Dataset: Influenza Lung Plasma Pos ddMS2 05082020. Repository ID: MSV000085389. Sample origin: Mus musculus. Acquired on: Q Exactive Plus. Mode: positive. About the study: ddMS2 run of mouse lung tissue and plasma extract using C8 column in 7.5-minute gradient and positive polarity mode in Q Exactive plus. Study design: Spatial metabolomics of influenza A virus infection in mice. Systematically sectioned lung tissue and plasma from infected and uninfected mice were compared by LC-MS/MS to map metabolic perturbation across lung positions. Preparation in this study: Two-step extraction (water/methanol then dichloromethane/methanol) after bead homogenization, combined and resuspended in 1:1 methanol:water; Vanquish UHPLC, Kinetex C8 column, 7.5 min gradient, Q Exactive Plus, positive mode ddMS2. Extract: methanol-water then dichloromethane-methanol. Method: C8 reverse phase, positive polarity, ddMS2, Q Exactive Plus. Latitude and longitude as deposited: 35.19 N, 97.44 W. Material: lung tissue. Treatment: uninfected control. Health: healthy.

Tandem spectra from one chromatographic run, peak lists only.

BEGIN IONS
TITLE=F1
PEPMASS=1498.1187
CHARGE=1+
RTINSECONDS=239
184.074 100
125.000 21
732.555 14
1498.131 13
766.575 12
185.077 2
758.569 2
706.539 2
104.108 2
385.275 1
734.568 1
END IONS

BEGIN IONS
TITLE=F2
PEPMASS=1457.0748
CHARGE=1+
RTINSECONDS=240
184.074 100
125.000 21
732.555 16
733.558 15
185.078 9
706.541 3
104.108 2
707.537 2
186.079 1
END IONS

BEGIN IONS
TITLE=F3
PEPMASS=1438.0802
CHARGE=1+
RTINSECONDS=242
184.074 100
125.000 21
1438.089 17
732.555 15
706.539 14
104.108 2
185.078 1
198.090 1
END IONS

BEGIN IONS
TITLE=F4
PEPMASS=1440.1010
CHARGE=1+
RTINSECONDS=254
184.074 100
125.000 21
707.542 9
734.570 9
735.574 9
706.539 9
185.078 8
104.108 2
198.090 1
160.128 1
END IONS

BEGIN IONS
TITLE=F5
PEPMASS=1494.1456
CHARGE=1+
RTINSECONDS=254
184.074 100
1494.149 22
125.000 22
760.584 17
734.570 17
104.108 2
185.077 2
198.089 1
END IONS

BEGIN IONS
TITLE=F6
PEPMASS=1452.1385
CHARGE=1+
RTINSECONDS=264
184.074 100
125.000 20
734.570 9
735.574 9
719.579 8
718.577 7
185.078 6
104.108 2
198.090 1
END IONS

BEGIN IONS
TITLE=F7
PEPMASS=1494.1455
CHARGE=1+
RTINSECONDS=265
184.074 100
125.000 21
1494.149 20
734.570 14
760.585 14
185.077 2
104.108 2
198.090 1
735.573 1
END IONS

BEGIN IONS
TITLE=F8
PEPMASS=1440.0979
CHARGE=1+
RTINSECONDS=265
184.074 100
125.000 22
1440.103 21
734.571 15
706.538 15
104.108 2
185.078 2
198.089 1
END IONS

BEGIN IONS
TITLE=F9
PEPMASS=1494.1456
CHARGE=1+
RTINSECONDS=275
184.074 100
1494.149 26
125.000 21
760.585 17
734.570 16
185.077 3
104.108 2
735.573 2
759.572 1
198.090 1
732.556 1
166.022 1
762.597 1
761.589 1
END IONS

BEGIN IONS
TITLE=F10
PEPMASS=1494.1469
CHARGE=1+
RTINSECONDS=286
184.074 100
125.000 22
1494.149 21
734.571 12
760.585 12
185.078 3
104.108 3
732.556 2
762.595 1
735.575 1
END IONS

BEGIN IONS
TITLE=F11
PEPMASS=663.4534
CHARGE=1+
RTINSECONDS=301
327.079 100
439.205 70
383.142 61
551.331 56
495.268 51
607.393 47
57.071 47
663.457 14
251.047 14
147.117 8
91.055 6
233.037 4
55.030 3
153.070 3
307.109 2
229.101 1
105.070 1
119.086 1
END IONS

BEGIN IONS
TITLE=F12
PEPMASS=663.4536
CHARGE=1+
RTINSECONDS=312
327.079 100
439.204 84
551.330 73
383.142 68
495.267 67
607.392 62
57.071 41
663.457 18
251.047 16
147.117 8
91.055 5
153.070 4
383.192 3
55.030 3
233.037 3
333.128 2
72.881 2
214.131 2
494.224 2
193.009 2
383.103 1
93.920 1
END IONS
